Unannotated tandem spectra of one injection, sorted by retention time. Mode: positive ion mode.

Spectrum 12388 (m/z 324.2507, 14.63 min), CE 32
80.9482 (234)
202.8741 (363)
218.8694 (297)
219.8704 (217)
220.8844 (320)
290.9631 (195)
296.9551 (381)
308.9734 (233)
314.9628 (170)
324.2547 (999)

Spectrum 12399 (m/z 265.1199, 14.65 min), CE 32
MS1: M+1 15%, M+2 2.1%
96.9379 (80)
146.9757 (76)
202.9874 (108)
206.8706 (75)
208.8842 (83)
220.9961 (130)
227.9520 (150)
232.9949 (96)
234.9619 (79)
265.1188 (999)

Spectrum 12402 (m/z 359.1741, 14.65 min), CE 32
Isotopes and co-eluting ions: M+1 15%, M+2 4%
112.9909 (67)
131.0016 (50)
239.1320 (248)
257.1424 (999)
271.1584 (49)
275.1530 (402)
313.1681 (215)
327.0908 (70)

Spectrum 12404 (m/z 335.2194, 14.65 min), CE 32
80.9480 (41)
91.0542 (69)
216.8771 (33)
259.0048 (33)
303.1432 (42)
317.2098 (48)
335.2202 (999)

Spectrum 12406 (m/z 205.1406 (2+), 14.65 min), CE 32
127.9561 (429)
141.9357 (133)
144.9593 (132)
145.9667 (606)
149.0237 (399)
159.9460 (346)
163.9775 (249)
177.9564 (819)
190.9964 (173)
191.9722 (999)

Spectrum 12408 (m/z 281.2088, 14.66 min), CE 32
95.0853 (490)
99.0631 (674)
109.1014 (451)
133.1022 (410)
165.0903 (557)
180.8900 (810)
208.8824 (999)
225.8852 (508)
226.8884 (443)
249.1447 (519)

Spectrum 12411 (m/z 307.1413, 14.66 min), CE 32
80.9478 (922)
202.8752 (866)
204.8763 (426)
218.8703 (518)
220.8813 (999)
221.8805 (428)
222.8843 (727)
242.9070 (354)
278.8527 (798)
279.1173 (417)

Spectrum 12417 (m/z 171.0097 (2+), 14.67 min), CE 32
72.0446 (161)
74.9310 (354)
89.0710 (285)
95.9332 (282)
106.9573 (218)
108.9414 (883)
110.9569 (999)
138.9523 (120)
156.9633 (192)
157.0181 (953)

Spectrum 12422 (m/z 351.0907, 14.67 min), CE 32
201.8651 (95)
202.8733 (358)
218.8684 (380)
220.8839 (416)
258.8637 (84)
274.9788 (106)
304.9418 (405)
322.9575 (519)
340.9655 (85)
351.0904 (999)

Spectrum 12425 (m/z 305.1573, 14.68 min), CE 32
67.9352 (123)
201.8643 (159)
202.8729 (379)
203.8793 (107)
218.8680 (540)
219.8744 (163)
220.8840 (569)
234.9003 (94)
290.9651 (162)
305.1593 (999)

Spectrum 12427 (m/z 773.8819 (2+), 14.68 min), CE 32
435.9229 (143)
439.9138 (490)
584.9124 (204)
596.8948 (202)
598.8922 (999)
599.9011 (264)
612.8959 (172)
757.8718 (384)
758.8541 (151)
916.8442 (310)

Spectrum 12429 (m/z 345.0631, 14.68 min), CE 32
88.0758 (244)
202.8736 (347)
218.8677 (158)
220.8847 (199)
255.2314 (426)
278.9423 (371)
290.9614 (172)
296.9518 (999)
299.0565 (299)
314.9672 (453)

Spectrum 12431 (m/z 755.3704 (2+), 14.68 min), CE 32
164.9161 (310)
405.8796 (298)
439.9150 (999)
440.9237 (399)
584.9138 (330)
594.8842 (410)
596.8918 (783)
598.8868 (916)
599.8917 (347)
743.8702 (329)

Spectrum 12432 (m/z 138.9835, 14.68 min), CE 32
85.4473 (999)

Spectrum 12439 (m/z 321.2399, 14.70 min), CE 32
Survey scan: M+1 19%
80.9486 (445)
100.9470 (356)
204.8738 (520)
206.8927 (511)
218.8816 (357)
220.8690 (499)
222.8834 (590)
245.1521 (525)
289.1797 (966)
306.9425 (999)

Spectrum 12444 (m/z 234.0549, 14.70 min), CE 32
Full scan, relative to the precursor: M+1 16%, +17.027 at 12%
72.9369 (214)
80.9477 (171)
90.9476 (273)
128.9635 (184)
145.0495 (999)
156.0408 (205)
173.0489 (205)
174.0521 (433)
202.0486 (688)
220.0362 (199)

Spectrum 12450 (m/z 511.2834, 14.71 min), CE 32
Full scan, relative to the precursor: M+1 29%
80.9476 (44)
142.9386 (999)

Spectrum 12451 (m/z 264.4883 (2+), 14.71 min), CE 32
208.8825 (214)
220.4437 (305)
220.9958 (260)
227.4509 (999)
227.9518 (416)
234.4580 (483)
234.9589 (231)
236.4553 (511)
236.9551 (274)
243.4662 (281)

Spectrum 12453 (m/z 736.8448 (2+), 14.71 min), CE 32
380.7374 (144)
397.8994 (184)
405.8784 (212)
439.9188 (999)
453.9097 (207)
498.8210 (158)
596.8977 (173)
598.8937 (841)
599.8901 (325)
719.5273 (147)

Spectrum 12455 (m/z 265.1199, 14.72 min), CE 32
72.9372 (444)
146.9747 (645)
202.9851 (448)
206.8685 (485)
208.8845 (602)
220.9964 (655)
224.8787 (424)
227.9507 (999)
234.9580 (416)
236.9545 (593)

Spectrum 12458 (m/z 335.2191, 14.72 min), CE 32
80.9480 (27)
90.0321 (15)
91.0541 (31)
143.0798 (13)
173.8666 (16)
302.8173 (17)
303.1443 (24)
303.2268 (20)
317.2099 (21)
335.2193 (999)

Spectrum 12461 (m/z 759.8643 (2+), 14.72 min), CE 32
405.8747 (117)
435.9222 (113)
439.9154 (363)
453.9331 (114)
596.8962 (185)
597.9014 (84)
598.8911 (999)
599.8950 (323)
757.8678 (239)
920.8401 (107)

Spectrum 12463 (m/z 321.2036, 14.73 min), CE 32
80.9476 (228)
146.9820 (999)
203.0451 (249)
206.8890 (180)
221.0572 (355)
222.8831 (224)
233.0698 (196)
261.1436 (190)
289.1765 (499)
306.9406 (348)

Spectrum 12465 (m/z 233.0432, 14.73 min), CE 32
84.9598 (213)
99.0806 (108)
100.9912 (86)
155.0383 (276)
173.0486 (812)
191.0589 (141)
201.0449 (999)
205.0124 (96)
219.0272 (161)
219.0593 (81)

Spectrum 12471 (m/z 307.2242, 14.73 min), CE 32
80.9479 (260)
84.9597 (131)
202.8726 (290)
203.8714 (129)
218.8684 (188)
220.8780 (342)
222.8845 (230)
260.8401 (188)
278.8500 (216)
307.2268 (999)

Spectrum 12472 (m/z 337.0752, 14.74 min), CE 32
162.9470 (185)
180.9592 (388)
198.9680 (272)
202.8743 (569)
218.8680 (999)
220.8849 (501)
281.0465 (332)
290.9622 (299)
308.9035 (221)
308.9807 (375)

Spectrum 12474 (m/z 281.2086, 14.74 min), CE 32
57.0702 (412)
80.9479 (545)
81.0694 (539)
84.9598 (750)
95.0855 (590)
165.0907 (818)
180.8888 (999)
208.8841 (520)
226.8891 (615)
238.8925 (525)

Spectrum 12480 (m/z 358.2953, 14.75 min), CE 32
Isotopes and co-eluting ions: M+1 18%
57.0698 (43)
80.9472 (42)
84.0809 (445)
102.0913 (193)
126.0910 (209)
130.0864 (544)
144.1021 (313)
269.2462 (62)
312.2894 (999)
358.2922 (898)

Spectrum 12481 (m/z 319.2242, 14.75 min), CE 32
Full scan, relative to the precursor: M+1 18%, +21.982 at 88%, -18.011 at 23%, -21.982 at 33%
84.9375 (84)
202.8729 (412)
203.8801 (106)
218.8676 (415)
219.8727 (119)
220.8839 (560)
301.1466 (134)
301.2186 (105)
304.9410 (186)
319.2263 (999)

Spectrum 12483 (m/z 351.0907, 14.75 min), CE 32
201.8661 (119)
202.8733 (452)
218.8687 (559)
220.8840 (497)
258.8621 (117)
274.9793 (123)
304.9424 (444)
319.2242 (96)
322.9561 (684)
351.0914 (999)

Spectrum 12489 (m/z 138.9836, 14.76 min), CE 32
54.0451 (999)
64.0660 (845)
99.9094 (917)

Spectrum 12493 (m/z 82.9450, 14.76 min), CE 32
55.0546 (999)
56.0498 (937)

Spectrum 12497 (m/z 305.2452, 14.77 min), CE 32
67.9350 (232)
201.8638 (235)
202.8735 (629)
203.8794 (213)
218.8687 (843)
219.8743 (357)
220.8840 (999)
242.9060 (147)
290.9618 (253)
305.2430 (986)

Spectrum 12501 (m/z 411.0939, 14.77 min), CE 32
80.9477 (6)
411.0938 (999)

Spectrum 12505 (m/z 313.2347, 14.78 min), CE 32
91.0545 (185)
149.0236 (106)
265.0205 (20)
281.0514 (100)
283.0284 (69)
296.9536 (31)
297.0463 (32)
299.0616 (424)
300.0623 (30)
313.2346 (999)

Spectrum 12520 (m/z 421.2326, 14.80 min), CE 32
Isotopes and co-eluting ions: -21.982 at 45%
50.9467 (218)
80.9479 (311)
113.9576 (211)
146.9814 (854)
203.0437 (251)
242.9863 (228)
321.1467 (999)

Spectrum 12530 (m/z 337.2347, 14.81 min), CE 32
67.9350 (136)
201.8664 (165)
202.8734 (453)
208.8831 (176)
218.8683 (835)
219.8721 (161)
220.8842 (442)
290.9687 (325)
308.9830 (328)
337.2384 (999)

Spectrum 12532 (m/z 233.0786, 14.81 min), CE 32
84.9598 (197)
99.0801 (94)
100.9908 (98)
155.0377 (279)
173.0486 (787)
191.0589 (154)
201.0449 (999)
205.0124 (113)
219.0282 (193)
233.0759 (135)

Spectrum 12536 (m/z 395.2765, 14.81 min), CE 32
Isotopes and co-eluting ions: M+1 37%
80.9478 (150)
241.8940 (44)
310.9604 (43)
395.2802 (999)

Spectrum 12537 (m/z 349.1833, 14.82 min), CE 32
80.9481 (26)
149.0233 (25)
200.8774 (29)
216.8733 (23)
263.2898 (24)
272.9769 (97)
317.1800 (171)
320.9539 (36)
335.1921 (194)
349.1803 (999)

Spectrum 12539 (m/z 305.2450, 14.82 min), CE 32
67.9352 (168)
201.8653 (206)
202.8734 (571)
203.8788 (194)
218.8682 (794)
219.8738 (278)
220.8840 (991)
234.9022 (143)
290.9618 (234)
305.2435 (999)

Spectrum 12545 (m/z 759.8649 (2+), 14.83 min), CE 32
405.8752 (108)
435.9196 (100)
439.9151 (332)
453.9260 (106)
596.8963 (194)
597.8990 (88)
598.8907 (999)
599.8914 (306)
757.8616 (243)
920.8304 (112)

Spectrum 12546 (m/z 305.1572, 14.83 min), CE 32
67.9350 (150)
201.8655 (171)
202.8732 (364)
203.8788 (109)
218.8689 (485)
219.8760 (167)
220.8840 (612)
276.8551 (74)
290.9642 (167)
305.1584 (999)

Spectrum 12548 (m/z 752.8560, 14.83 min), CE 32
80.9470 (471)
115.8644 (481)
133.0847 (489)
302.8009 (625)
439.9205 (999)
598.8973 (707)
599.8338 (500)

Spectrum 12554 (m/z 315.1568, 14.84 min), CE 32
80.9473 (438)
245.0794 (355)
297.3372 (335)
301.0599 (999)

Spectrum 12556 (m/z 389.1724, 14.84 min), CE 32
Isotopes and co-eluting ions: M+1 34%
80.9473 (971)
100.9463 (486)
110.0365 (477)
148.8426 (563)
223.0654 (753)
225.0427 (999)
317.2080 (774)
344.9045 (512)
357.2042 (766)

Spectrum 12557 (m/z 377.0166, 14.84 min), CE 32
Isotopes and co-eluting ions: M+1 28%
84.9597 (546)
202.8755 (291)
278.9468 (320)
289.1504 (372)
302.7896 (490)
307.1585 (999)
321.3776 (310)
340.3997 (301)
349.1675 (370)
349.4098 (647)

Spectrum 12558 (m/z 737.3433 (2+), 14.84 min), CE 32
397.9104 (310)
439.9167 (999)
440.9130 (259)
453.9235 (168)
598.8935 (982)
599.8883 (426)
600.8815 (173)
711.8169 (191)
772.7565 (174)
814.7491 (178)

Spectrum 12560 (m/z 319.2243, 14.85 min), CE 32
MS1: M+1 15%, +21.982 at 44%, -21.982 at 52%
67.9351 (118)
201.8690 (107)
202.8728 (419)
203.8783 (153)
218.8678 (512)
219.8733 (158)
220.8839 (778)
234.9011 (107)
304.9389 (210)
319.2275 (999)

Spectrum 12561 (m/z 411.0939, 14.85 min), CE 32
80.9484 (23)
379.2509 (26)
411.0939 (999)

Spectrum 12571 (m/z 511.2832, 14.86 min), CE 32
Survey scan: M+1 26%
80.9478 (45)
142.9387 (999)

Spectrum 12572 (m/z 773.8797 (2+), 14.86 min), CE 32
439.9161 (486)
584.9040 (234)
596.8982 (177)
598.8906 (999)
599.8937 (348)
612.8940 (210)
757.8629 (405)
758.8688 (159)
916.8425 (305)
917.8681 (168)

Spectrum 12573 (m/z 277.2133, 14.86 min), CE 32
72.9370 (187)
84.9595 (182)
179.1063 (131)
190.8733 (112)
208.8829 (371)
224.8780 (104)
230.9180 (142)
235.1694 (999)
236.8764 (98)
248.9269 (128)

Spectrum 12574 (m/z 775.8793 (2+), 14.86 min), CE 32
439.9156 (720)
440.9153 (169)
584.9010 (168)
596.8950 (146)
598.8908 (999)
599.8957 (343)
600.8870 (182)
612.8813 (177)
757.8623 (323)
758.8687 (197)

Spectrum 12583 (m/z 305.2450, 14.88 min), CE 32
67.9352 (203)
201.8639 (251)
202.8731 (564)
203.8798 (225)
218.8688 (793)
219.8747 (290)
220.8837 (989)
234.8994 (139)
290.9655 (254)
305.2435 (999)

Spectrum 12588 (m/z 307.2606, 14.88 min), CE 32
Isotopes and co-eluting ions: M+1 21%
80.9478 (832)
84.9601 (463)
202.8716 (523)
203.8770 (412)
204.8744 (427)
218.8670 (757)
220.8798 (999)
221.8831 (518)
222.8823 (477)
278.8497 (504)

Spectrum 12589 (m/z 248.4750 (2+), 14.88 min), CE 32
99.0810 (484)
159.0650 (329)
170.9568 (441)
188.9700 (676)
202.8958 (893)
202.9848 (603)
206.9794 (334)
216.0169 (331)
220.9058 (999)
220.9944 (314)

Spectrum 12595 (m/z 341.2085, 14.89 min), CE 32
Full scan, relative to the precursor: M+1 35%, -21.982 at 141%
71.0857 (999)
81.0704 (989)
83.0857 (830)
84.9611 (853)
167.9659 (750)

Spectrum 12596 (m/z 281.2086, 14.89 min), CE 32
80.9481 (797)
82.9465 (451)
84.9601 (556)
95.0861 (707)
109.1016 (728)
165.0925 (824)
180.8897 (999)
208.8831 (746)
226.8946 (654)
238.8976 (663)

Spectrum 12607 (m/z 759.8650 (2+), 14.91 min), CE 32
405.8738 (123)
435.9195 (106)
439.9158 (314)
453.9286 (123)
584.9019 (97)
596.8986 (190)
598.8914 (999)
599.8913 (290)
757.8662 (240)
920.8374 (94)

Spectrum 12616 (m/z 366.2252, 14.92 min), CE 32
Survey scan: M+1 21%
80.9476 (566)
138.0557 (309)
168.0625 (276)
203.8729 (373)
212.9841 (262)
219.8674 (395)
302.8442 (269)
337.9297 (999)
338.9260 (274)
348.1978 (281)

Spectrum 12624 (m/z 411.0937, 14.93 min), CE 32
79.9120 (16)
80.9484 (25)
81.9630 (17)
275.1633 (20)
411.0939 (999)

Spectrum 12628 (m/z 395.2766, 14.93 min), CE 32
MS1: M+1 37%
80.9476 (5)
395.2770 (999)

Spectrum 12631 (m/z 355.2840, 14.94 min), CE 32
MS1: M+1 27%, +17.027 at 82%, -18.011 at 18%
69.0700 (256)
71.0857 (548)
81.0700 (255)
83.0856 (381)
95.0856 (388)
97.1013 (429)
99.0805 (442)
109.1014 (245)
299.2578 (420)
355.2873 (999)

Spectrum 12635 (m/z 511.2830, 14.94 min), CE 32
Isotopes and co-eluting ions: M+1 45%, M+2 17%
142.9387 (999)

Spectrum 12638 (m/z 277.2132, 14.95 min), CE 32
57.0703 (106)
72.9368 (286)
84.9600 (185)
179.1077 (153)
190.8741 (173)
206.8692 (105)
208.8834 (418)
224.8789 (103)
235.1692 (999)
248.9322 (112)

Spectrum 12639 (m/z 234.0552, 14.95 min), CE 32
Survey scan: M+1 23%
55.9348 (141)
72.9367 (216)
84.9592 (159)
90.9479 (195)
142.9785 (186)
145.0493 (999)
158.9747 (153)
174.0502 (356)
202.0473 (562)
206.9239 (154)

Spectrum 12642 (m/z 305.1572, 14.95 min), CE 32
67.9349 (88)
201.8647 (127)
202.8732 (346)
203.8789 (122)
218.8689 (459)
219.8750 (160)
220.8837 (572)
234.9003 (95)
290.9617 (145)
305.1581 (999)

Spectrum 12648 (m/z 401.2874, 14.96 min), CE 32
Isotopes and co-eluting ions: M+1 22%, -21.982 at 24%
80.9478 (8)
140.9833 (5)
177.9533 (5)
331.9872 (5)
364.0652 (6)
401.2884 (999)

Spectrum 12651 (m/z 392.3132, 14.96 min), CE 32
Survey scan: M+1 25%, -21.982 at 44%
50.0609 (20)
80.9476 (43)
149.0242 (62)
149.0604 (65)
150.0257 (43)
250.1796 (54)
264.1944 (111)
266.9874 (27)
270.2826 (28)
392.3148 (999)

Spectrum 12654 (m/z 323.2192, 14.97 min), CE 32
72.9369 (213)
84.9379 (246)
190.8726 (402)
191.8814 (177)
206.8679 (269)
208.8839 (999)
218.8664 (523)
220.8836 (247)
308.9339 (738)
323.2192 (875)

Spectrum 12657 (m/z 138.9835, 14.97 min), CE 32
60.0003 (989)
65.9811 (899)
71.0118 (816)
76.8939 (902)
81.9559 (917)
93.1150 (927)
99.0036 (999)
107.1299 (938)
107.9131 (940)
134.0264 (995)

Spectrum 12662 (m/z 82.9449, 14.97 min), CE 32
55.0549 (646)
56.0498 (999)

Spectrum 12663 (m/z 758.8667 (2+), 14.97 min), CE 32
405.8719 (140)
439.9161 (345)
453.9271 (133)
596.8970 (507)
598.8902 (999)
599.8906 (366)
755.8773 (130)
758.8665 (193)
917.8445 (164)
918.8537 (138)

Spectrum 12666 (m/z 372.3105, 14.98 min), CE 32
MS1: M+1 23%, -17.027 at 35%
57.0701 (80)
88.0394 (625)
98.0964 (176)
140.1074 (193)
144.1022 (368)
158.1179 (302)
283.2632 (853)
312.2965 (72)
313.3009 (273)
326.3055 (999)

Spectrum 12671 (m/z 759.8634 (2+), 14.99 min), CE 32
405.8729 (110)
435.9200 (103)
439.9157 (290)
453.9288 (109)
596.8967 (74)
598.8909 (999)
599.8913 (321)
600.8922 (113)
757.8642 (225)
920.8358 (96)

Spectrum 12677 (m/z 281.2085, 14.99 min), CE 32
80.9478 (276)
81.0698 (355)
84.9599 (331)
109.1007 (232)
165.0913 (421)
180.8869 (453)
197.8895 (262)
208.8834 (408)
226.8900 (301)
281.2066 (999)

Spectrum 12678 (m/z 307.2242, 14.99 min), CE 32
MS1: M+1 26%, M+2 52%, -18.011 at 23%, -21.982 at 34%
80.9480 (745)
149.0238 (425)
202.8733 (851)
203.8730 (351)
204.8746 (382)
218.8709 (593)
219.8656 (393)
220.8819 (999)
222.8820 (854)
278.8511 (546)

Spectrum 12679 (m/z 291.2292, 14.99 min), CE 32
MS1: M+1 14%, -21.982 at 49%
72.9365 (209)
176.0809 (212)
202.8740 (348)
208.8838 (344)
218.8682 (999)
219.8746 (264)
220.8835 (415)
249.1824 (511)
259.1172 (295)
263.8293 (258)

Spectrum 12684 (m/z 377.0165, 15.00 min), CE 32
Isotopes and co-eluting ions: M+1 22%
80.9483 (587)
220.1862 (377)
278.9442 (371)
296.9558 (656)
300.7717 (317)
349.4089 (999)

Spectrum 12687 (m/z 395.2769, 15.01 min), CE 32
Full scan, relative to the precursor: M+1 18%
64.0762 (331)
65.0498 (344)
80.9471 (999)
82.9452 (396)

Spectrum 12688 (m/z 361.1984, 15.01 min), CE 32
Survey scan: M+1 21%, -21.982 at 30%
80.9471 (37)
81.0685 (28)
84.9589 (40)
329.1950 (58)
347.2093 (38)
361.1931 (999)

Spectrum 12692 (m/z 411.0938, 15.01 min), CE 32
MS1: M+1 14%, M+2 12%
80.9480 (41)
411.0929 (999)

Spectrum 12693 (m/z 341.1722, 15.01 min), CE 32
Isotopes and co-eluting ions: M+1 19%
142.9380 (5)
294.9104 (5)
309.1993 (16)
341.1719 (999)

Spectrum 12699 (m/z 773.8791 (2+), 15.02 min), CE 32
439.9152 (525)
584.9142 (241)
596.8976 (196)
598.8903 (999)
599.8929 (313)
612.8937 (198)
757.8663 (373)
758.8700 (155)
916.8399 (276)
917.8366 (174)

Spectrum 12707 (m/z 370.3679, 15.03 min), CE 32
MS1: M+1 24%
311.2946 (999)
370.3655 (659)

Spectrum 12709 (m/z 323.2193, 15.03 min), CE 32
72.9374 (356)
80.9481 (177)
84.9380 (174)
190.8738 (460)
191.8809 (186)
206.8693 (225)
208.8838 (999)
218.8661 (373)
220.8838 (256)
308.9356 (734)

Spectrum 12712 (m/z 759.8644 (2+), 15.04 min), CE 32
405.8743 (135)
435.9194 (99)
439.9162 (292)
453.9269 (117)
596.8953 (179)
597.9018 (86)
598.8910 (999)
599.8931 (308)
757.8658 (212)
920.8384 (106)

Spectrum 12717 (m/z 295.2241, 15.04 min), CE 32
84.9592 (360)
190.8719 (615)
208.8836 (810)
226.8947 (318)
236.8776 (999)
250.8922 (732)
254.8882 (479)
266.8207 (776)
268.9026 (624)
281.9105 (400)

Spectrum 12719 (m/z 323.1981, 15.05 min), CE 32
72.9374 (324)
80.9481 (203)
84.9377 (221)
190.8720 (384)
206.8687 (259)
208.8836 (999)
218.8659 (419)
220.8833 (282)
224.8794 (173)
308.9340 (670)

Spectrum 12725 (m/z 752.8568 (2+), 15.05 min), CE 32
435.9232 (141)
439.9180 (630)
453.9178 (134)
552.8536 (143)
596.8964 (166)
597.8987 (137)
598.8895 (999)
599.8896 (381)
711.8128 (157)
814.7791 (153)

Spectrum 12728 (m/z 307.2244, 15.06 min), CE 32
80.9474 (191)
84.9595 (113)
202.8739 (129)
204.8732 (130)
218.8681 (207)
220.8788 (283)
222.8824 (150)
260.8394 (118)
278.8496 (247)
307.2226 (999)

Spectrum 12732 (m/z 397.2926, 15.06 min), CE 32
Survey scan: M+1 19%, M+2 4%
80.9478 (10)
239.0385 (18)
257.0488 (29)
275.0588 (10)
313.1154 (20)
331.1245 (7)
341.1017 (9)
369.1770 (15)
387.1821 (15)
397.2927 (999)

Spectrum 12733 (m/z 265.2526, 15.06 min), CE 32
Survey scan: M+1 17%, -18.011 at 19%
69.0702 (173)
83.0856 (163)
95.0853 (226)
97.1010 (164)
109.1016 (186)
121.1009 (225)
135.1167 (179)
227.9507 (168)
247.2430 (235)
265.2565 (999)

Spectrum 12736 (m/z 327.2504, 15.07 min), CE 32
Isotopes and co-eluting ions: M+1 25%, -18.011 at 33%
80.9479 (193)
98.9841 (999)
109.0263 (338)
159.0085 (115)
174.9927 (272)
204.8737 (56)
251.0014 (77)
313.2078 (64)

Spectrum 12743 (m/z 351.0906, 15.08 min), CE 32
80.9485 (141)
202.8738 (698)
218.8682 (790)
220.8844 (702)
274.9800 (184)
304.9427 (671)
319.2281 (258)
322.9558 (999)
337.2162 (144)
351.0922 (595)

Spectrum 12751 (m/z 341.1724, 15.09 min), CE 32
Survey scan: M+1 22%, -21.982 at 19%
57.0696 (32)
72.9364 (26)
341.1690 (999)

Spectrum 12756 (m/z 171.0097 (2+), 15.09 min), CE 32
72.0443 (134)
74.9308 (264)
89.0709 (271)
95.9333 (274)
106.9570 (197)
108.9412 (843)
110.9569 (999)
139.0035 (174)
156.9625 (160)
157.0178 (843)

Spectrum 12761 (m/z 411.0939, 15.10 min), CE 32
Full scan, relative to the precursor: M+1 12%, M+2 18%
80.9477 (50)
101.0325 (26)
130.0741 (26)
135.1617 (26)
337.2047 (103)
411.0938 (999)

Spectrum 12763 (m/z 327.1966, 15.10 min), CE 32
80.9477 (178)
82.9448 (77)
89.0597 (49)
98.9842 (999)
109.0265 (147)
174.9917 (240)
217.2704 (41)
250.9971 (55)
263.2070 (46)
313.2086 (80)

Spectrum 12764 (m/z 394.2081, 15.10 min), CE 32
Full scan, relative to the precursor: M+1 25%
74.0060 (267)
80.9478 (343)
120.9777 (132)
162.0043 (144)
241.7591 (125)
394.2104 (999)

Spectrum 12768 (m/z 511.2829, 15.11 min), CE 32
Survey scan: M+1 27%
80.9481 (44)
142.9388 (999)
142.9646 (46)
511.2812 (59)

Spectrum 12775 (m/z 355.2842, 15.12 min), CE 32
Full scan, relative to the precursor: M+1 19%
57.0701 (358)
71.0858 (631)
81.0700 (784)
83.0855 (396)
85.1013 (340)
95.0856 (899)
97.1009 (368)
109.1014 (409)
155.1433 (999)
245.2261 (301)

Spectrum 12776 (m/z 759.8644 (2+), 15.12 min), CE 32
405.8744 (118)
435.9207 (118)
439.9156 (283)
453.9290 (109)
596.8965 (166)
597.9014 (86)
598.8912 (999)
599.8918 (312)
757.8651 (202)
920.8346 (89)

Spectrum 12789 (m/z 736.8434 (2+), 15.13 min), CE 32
397.9043 (194)
405.8787 (237)
435.9225 (135)
437.9160 (175)
439.9152 (837)
440.9226 (125)
596.8903 (195)
598.8902 (999)
599.8961 (166)
752.7380 (129)

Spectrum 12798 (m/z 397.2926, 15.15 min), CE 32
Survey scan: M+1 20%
80.9481 (16)
82.9452 (9)
91.0539 (9)
95.0156 (8)
173.0425 (7)
206.8714 (8)
365.2166 (10)
397.2935 (999)

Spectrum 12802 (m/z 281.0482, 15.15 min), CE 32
57.0702 (716)
69.0703 (677)
80.9480 (505)
81.0702 (671)
84.9599 (535)
95.0858 (999)
109.1012 (602)
180.8873 (680)
208.8848 (662)
263.2386 (575)

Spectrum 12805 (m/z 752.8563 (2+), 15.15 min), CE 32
397.9029 (115)
405.8767 (129)
435.9163 (110)
439.9161 (566)
440.9192 (128)
552.8438 (106)
584.8892 (86)
598.8896 (999)
599.8986 (341)
757.8409 (108)

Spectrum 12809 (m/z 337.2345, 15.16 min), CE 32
174.9901 (197)
189.0056 (425)
202.8745 (577)
207.1010 (312)
218.8674 (999)
219.8714 (198)
220.8831 (679)
290.9673 (369)
308.9816 (421)
319.1952 (418)

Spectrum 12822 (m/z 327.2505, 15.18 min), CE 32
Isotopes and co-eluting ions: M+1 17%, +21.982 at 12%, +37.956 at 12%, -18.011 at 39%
80.9481 (37)
82.9451 (13)
98.9843 (259)
174.9921 (59)
251.0013 (12)
298.9486 (13)
313.2079 (21)
327.2521 (999)

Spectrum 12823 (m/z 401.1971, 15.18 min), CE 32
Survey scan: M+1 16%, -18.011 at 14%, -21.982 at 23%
311.2944 (999)
312.2977 (235)
401.1956 (188)

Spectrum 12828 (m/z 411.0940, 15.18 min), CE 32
80.9476 (70)
411.0930 (999)

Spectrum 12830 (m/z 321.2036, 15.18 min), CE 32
80.9477 (584)
174.9901 (500)
204.8716 (506)
205.1568 (449)
222.8866 (570)
275.1149 (821)
289.1721 (561)
293.1262 (808)
303.2295 (999)
306.9404 (868)

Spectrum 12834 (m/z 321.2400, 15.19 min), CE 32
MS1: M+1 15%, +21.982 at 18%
80.9476 (649)
204.8711 (577)
206.8884 (462)
220.8734 (427)
222.8822 (999)
233.0712 (398)
289.1798 (576)
293.1285 (492)
302.8122 (411)
306.9391 (863)

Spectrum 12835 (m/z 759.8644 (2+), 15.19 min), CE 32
405.8748 (124)
435.9201 (117)
439.9156 (253)
453.9286 (109)
596.8975 (164)
597.9014 (84)
598.8910 (999)
599.8913 (300)
757.8652 (170)
920.8364 (108)

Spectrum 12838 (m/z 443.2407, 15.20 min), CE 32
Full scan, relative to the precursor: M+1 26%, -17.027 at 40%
80.9473 (41)
111.0421 (20)
176.9926 (83)
189.0163 (44)
259.0575 (76)
301.1388 (88)
302.8045 (20)
331.1152 (25)
371.1837 (325)
443.2448 (999)

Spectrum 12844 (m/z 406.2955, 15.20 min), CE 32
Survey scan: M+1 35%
80.9484 (109)
87.9966 (51)
132.0809 (999)
174.0924 (114)
178.0861 (385)
192.1021 (212)
238.1113 (70)
317.3343 (61)
331.0315 (59)
360.2881 (514)

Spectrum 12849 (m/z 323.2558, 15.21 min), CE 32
72.9373 (298)
84.9378 (203)
190.8732 (471)
206.8692 (267)
208.8834 (999)
218.8662 (402)
220.8836 (227)
224.8793 (216)
308.9359 (675)
323.2526 (396)

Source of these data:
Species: Homo sapiens
Mass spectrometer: Thermo Q Exactive HF-X Orbitrap
Preparation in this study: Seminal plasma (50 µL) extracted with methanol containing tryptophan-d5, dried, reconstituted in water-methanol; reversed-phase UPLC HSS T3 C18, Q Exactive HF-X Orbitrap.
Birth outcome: Not-live birth
Material: seminal plasma
Clinical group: low semen quality
Run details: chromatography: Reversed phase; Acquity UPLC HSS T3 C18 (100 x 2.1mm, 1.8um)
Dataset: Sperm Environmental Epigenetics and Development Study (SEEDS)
